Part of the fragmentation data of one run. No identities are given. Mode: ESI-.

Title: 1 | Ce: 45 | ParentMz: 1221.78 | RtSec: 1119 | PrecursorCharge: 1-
mz,Abund
114.55,0.66
121.12,0.59
131.43,0.53
279.12,0.46
283.19,0.51
287.38,0.49
313.71,0.51
382.44,0.52
396.14,0.49
417.03,0.61
544.29,0.54
584.48,0.56
918.53,0.58
928.87,0.64
955.16,0.54
1072.49,0.57
1129.36,1.00
1162.80,0.63

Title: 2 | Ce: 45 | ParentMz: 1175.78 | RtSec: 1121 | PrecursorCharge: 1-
mz,Abund
108.20,0.05
108.36,0.06
128.33,0.05
130.64,0.07
185.13,0.05
205.16,0.12
283.02,0.06
302.73,0.06
345.58,0.06
381.36,0.06
521.27,0.12
578.42,0.06
633.27,0.06
726.91,0.05
739.44,0.24
814.83,0.07
849.73,0.06
957.61,0.38
958.60,0.07
1059.46,0.07
1128.65,0.06
1141.62,0.06
1175.77,1.00

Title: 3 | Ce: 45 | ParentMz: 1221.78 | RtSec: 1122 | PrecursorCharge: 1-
mz,Abund
103.83,0.59
151.37,0.50
183.67,0.52
191.66,0.53
222.40,0.51
233.63,0.55
254.62,0.50
265.16,0.51
342.17,0.57
504.10,0.56
622.90,0.55
702.11,0.53
1031.28,0.48
1129.36,1.00

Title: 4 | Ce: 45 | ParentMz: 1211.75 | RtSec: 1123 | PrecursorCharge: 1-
mz,Abund
106.59,0.75
149.50,0.87
162.52,0.68
190.15,0.87
190.91,0.83
220.14,0.77
269.70,0.82
281.48,0.79
310.64,0.79
422.85,0.88
497.19,0.74
619.89,0.74
706.60,0.78
776.72,0.68
876.01,0.70
1122.65,0.71
1129.29,0.81
1175.79,1.00

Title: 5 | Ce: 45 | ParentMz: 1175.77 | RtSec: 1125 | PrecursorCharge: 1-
mz,Abund
107.33,0.07
114.88,0.09
119.42,0.07
129.61,0.07
134.06,0.06
154.91,0.06
191.74,0.07
191.98,0.06
205.16,0.09
221.90,0.09
230.72,0.06
234.91,0.07
241.89,0.06
376.86,0.08
521.28,0.15
739.44,0.25
774.83,0.08
893.58,0.08
957.61,0.38
958.60,0.17
1129.27,0.11
1175.77,1.00

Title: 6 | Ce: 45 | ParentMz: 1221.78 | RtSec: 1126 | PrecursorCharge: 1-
mz,Abund
111.05,0.59
154.27,0.78
162.36,0.71
175.59,0.66
192.64,0.69
216.68,0.69
229.97,0.88
272.18,0.71
291.78,0.69
292.16,0.65
299.16,0.63
319.35,0.65
410.43,0.73
461.87,0.89
524.14,0.73
683.99,0.62
740.64,0.67
907.75,0.73
923.70,0.82
967.77,0.78
1053.43,0.76
1129.35,1.00
1140.65,0.67
1178.14,0.74

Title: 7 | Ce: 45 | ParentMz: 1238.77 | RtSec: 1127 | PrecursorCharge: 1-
mz,Abund
105.42,0.55
110.92,0.48
127.40,0.57
127.44,0.54
197.94,0.69
212.50,0.70
226.97,0.47
253.14,0.62
256.04,0.55
271.54,0.63
290.46,0.54
412.64,0.53
819.05,0.56
841.98,0.62
1006.75,0.56
1055.78,0.57
1129.34,1.00

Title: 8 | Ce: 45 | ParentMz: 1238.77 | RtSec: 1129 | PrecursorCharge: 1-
mz,Abund
101.98,0.68
112.98,0.61
136.76,0.65
143.89,0.71
156.05,0.68
175.80,0.64
214.87,0.63
241.97,0.76
283.43,0.59
428.07,0.64
442.78,0.67
716.48,0.62
1064.97,0.63
1113.38,0.72
1129.33,1.00

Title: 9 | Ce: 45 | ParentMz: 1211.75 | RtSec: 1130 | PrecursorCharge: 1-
mz,Abund
106.39,0.51
124.99,0.53
147.05,0.59
172.93,0.65
173.46,0.49
248.65,0.61
263.61,0.61
284.48,0.60
437.16,0.61
446.18,0.60
455.44,0.56
495.08,0.65
554.02,0.58
730.01,0.64
1129.33,1.00

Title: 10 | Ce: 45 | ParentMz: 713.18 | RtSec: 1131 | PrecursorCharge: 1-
mz,Abund
105.02,0.21
111.27,0.23
114.49,0.22
157.95,0.23
178.06,0.23
205.70,0.23
284.50,0.23
302.83,0.29
313.50,0.21
344.35,0.26
669.20,0.45
670.19,0.26
713.18,1.00

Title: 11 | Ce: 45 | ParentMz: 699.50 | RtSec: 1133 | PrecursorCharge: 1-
mz,Abund
100.01,0.26
103.74,0.28
134.49,0.29
148.77,0.26
182.99,0.23
187.28,0.26
234.64,0.26
283.04,0.26
361.44,0.28
372.51,0.28
393.36,0.30
452.57,0.25
555.38,0.26
603.79,0.33
699.49,1.00

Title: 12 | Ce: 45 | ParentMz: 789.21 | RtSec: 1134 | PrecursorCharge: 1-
mz,Abund
157.17,0.22
159.70,0.20
165.03,0.16
195.91,0.19
199.97,0.18
235.11,0.18
266.26,0.19
282.34,0.18
306.78,0.17
431.87,0.19
441.42,0.22
443.05,0.18
632.97,0.18
789.22,1.00

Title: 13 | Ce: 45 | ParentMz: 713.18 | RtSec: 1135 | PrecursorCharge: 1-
mz,Abund
109.34,0.19
110.86,0.20
116.91,0.21
144.76,0.18
150.83,0.23
151.46,0.23
161.26,0.19
187.32,0.22
202.30,0.21
204.85,0.22
230.41,0.20
249.31,0.21
279.10,0.21
407.00,0.23
518.32,0.21
601.76,0.20
669.18,0.28
677.74,0.21
713.18,1.00

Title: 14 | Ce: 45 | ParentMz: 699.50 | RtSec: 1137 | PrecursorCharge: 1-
mz,Abund
113.63,0.85
156.96,0.53
159.92,0.56
160.29,0.55
210.69,0.52
220.28,0.56
224.51,0.54
261.94,0.56
294.00,0.56
334.78,0.57
393.65,0.59
435.66,0.62
468.66,0.55
505.36,0.53
699.49,1.00

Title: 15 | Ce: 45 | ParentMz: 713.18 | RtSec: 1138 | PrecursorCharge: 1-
mz,Abund
101.23,0.36
110.76,0.38
122.66,0.32
126.76,0.36
158.21,0.38
218.66,0.35
280.31,0.35
292.55,0.35
370.25,0.29
475.07,0.35
485.42,0.33
498.96,0.36
713.17,1.00

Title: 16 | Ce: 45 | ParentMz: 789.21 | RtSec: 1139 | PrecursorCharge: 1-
mz,Abund
104.19,0.19
110.44,0.20
168.47,0.20
195.54,0.30
218.26,0.19
238.74,0.21
301.88,0.20
327.05,0.23
348.17,0.21
373.36,0.21
398.14,0.22
467.86,0.23
473.21,0.20
542.26,0.20
587.19,0.19
772.66,0.20
789.21,1.00

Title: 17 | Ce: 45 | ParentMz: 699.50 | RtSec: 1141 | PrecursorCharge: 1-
mz,Abund
104.32,0.39
122.62,0.56
133.71,0.43
162.64,0.47
169.52,0.45
171.19,0.46
181.75,0.44
204.14,0.49
218.36,0.44
238.53,0.48
327.44,0.48
363.65,0.55
406.84,0.63
559.97,0.49
699.50,1.00

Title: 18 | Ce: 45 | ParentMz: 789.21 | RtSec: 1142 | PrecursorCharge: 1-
mz,Abund
100.61,0.26
102.67,0.21
126.15,0.23
132.42,0.23
135.93,0.21
161.21,0.25
162.29,0.25
229.03,0.23
260.95,0.26
438.68,0.24
507.70,0.24
536.46,0.30
717.48,0.22
789.21,1.00

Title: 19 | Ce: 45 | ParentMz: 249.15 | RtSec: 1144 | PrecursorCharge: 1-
mz,Abund
111.20,0.70
116.20,0.71
124.27,0.65
131.50,0.71
140.44,0.65
140.53,0.61
207.86,0.81
241.01,1.00
241.96,0.65

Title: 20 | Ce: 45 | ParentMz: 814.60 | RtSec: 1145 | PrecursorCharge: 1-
mz,Abund
107.25,0.83
117.57,0.83
130.99,0.71
169.89,0.81
171.59,0.72
190.89,0.84
197.94,0.80
285.15,0.69
286.51,0.72
328.12,0.80
511.12,0.76
566.73,0.76
620.46,0.91
725.40,0.79
743.41,1.00

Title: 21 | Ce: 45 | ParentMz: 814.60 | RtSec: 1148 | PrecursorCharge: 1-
mz,Abund
130.90,0.75
133.93,0.66
151.94,0.90
161.06,1.00
164.83,0.83
174.96,0.91
180.20,0.85
198.64,0.78
205.88,1.00
220.79,0.87
223.33,0.77
274.70,0.95
287.82,0.92
297.40,0.86
330.07,0.78
363.90,0.94
436.54,0.78
629.79,0.86
726.05,0.82

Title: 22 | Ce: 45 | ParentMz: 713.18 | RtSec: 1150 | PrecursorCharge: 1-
mz,Abund
105.11,0.26
110.22,0.25
123.54,0.26
144.35,0.37
220.90,0.32
262.98,0.27
276.06,0.28
281.05,0.27
289.98,0.27
293.44,0.28
402.23,0.27
641.20,0.31
669.19,0.49
701.96,0.36
713.18,1.00

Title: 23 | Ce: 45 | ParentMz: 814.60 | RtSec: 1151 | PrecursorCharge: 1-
mz,Abund
108.95,0.77
113.97,0.74
118.01,0.80
141.68,0.92
146.68,0.83
231.15,1.00
264.14,0.99
266.35,0.94
305.11,0.96
372.24,0.83
424.30,0.86
529.10,0.81
567.07,0.83
603.41,0.81

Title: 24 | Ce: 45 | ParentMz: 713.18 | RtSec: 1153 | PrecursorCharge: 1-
mz,Abund
105.81,0.24
112.79,0.22
113.00,0.24
118.21,0.27
124.66,0.22
142.45,0.20
152.02,0.28
154.84,0.20
155.45,0.23
198.37,0.19
213.65,0.22
220.50,0.23
230.48,0.24
286.06,0.21
289.74,0.20
317.23,0.21
318.00,0.21
349.07,0.22
360.14,0.22
407.76,0.23
580.04,0.23
600.68,0.25
713.18,1.00

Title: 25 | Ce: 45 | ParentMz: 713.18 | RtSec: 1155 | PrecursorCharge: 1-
mz,Abund
101.97,0.21
102.74,0.28
110.03,0.24
126.60,0.21
127.04,0.21
139.23,0.20
145.13,0.23
166.67,0.21
178.27,0.21
200.88,0.21
221.36,0.22
222.01,0.23
243.63,0.26
245.66,0.22
269.71,0.26
299.56,0.22
338.19,0.25
461.40,0.25
612.59,0.25
713.18,1.00

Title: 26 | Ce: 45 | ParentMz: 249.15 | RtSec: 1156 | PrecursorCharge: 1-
mz,Abund
163.31,1.00
175.95,0.79

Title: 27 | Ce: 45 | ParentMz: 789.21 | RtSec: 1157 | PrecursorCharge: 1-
mz,Abund
101.71,0.23
119.13,0.22
122.24,0.25
141.17,0.18
179.18,0.20
209.32,0.20
333.78,0.20
347.52,0.26
366.12,0.20
380.35,0.20
389.45,0.20
488.67,0.22
525.42,0.24
694.26,0.23
789.21,1.00

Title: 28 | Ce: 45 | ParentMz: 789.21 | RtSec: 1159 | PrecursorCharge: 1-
mz,Abund
120.71,0.21
139.56,0.18
140.14,0.23
145.24,0.19
146.90,0.18
151.15,0.29
157.97,0.17
157.98,0.17
158.96,0.23
162.33,0.19
200.23,0.20
262.55,0.21
295.25,0.19
349.91,0.23
389.91,0.20
397.24,0.23
537.06,0.20
618.08,0.24
781.65,0.21
789.21,1.00

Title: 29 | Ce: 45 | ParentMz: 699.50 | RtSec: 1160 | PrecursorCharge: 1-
mz,Abund
111.79,0.71
114.19,0.72
125.25,0.65
132.36,0.70
145.27,0.74
159.47,0.72
179.38,0.70
288.77,0.64
311.00,0.60
355.54,0.60
389.59,0.70
636.19,0.68
699.49,1.00

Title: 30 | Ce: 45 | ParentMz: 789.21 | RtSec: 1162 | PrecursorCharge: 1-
mz,Abund
109.37,0.18
126.22,0.17
132.38,0.16
167.79,0.18
172.56,0.16
193.18,0.15
220.11,0.16
265.17,0.19
275.52,0.18
315.93,0.19
362.26,0.18
370.67,0.25
460.80,0.18
472.22,0.25
517.18,0.17
519.66,0.17
577.26,0.20
645.48,0.21
651.63,0.17
662.25,0.18
732.03,0.21
753.54,0.18
789.21,1.00

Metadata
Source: Hevea collina
MS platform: Thermo LTQ XL
Study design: Latex lipidomes of six Hevea species and varieties were compared to find lipid differences that may underlie latex properties. H. brasiliensis was compared with related Hevea species, using three biological replicates per sample.
Preparation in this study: Latex extracted with chloroform then methanol, with LPC 18:1-d7 internal standard. UltiMate 3000 with C18 column, LTQ Orbitrap XL, positive and negative modes. MS-DIAL processing.
Sample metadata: material: latex; method: negative mode, reversed phase C18; species: H. collina; sample source: Latex
Dataset: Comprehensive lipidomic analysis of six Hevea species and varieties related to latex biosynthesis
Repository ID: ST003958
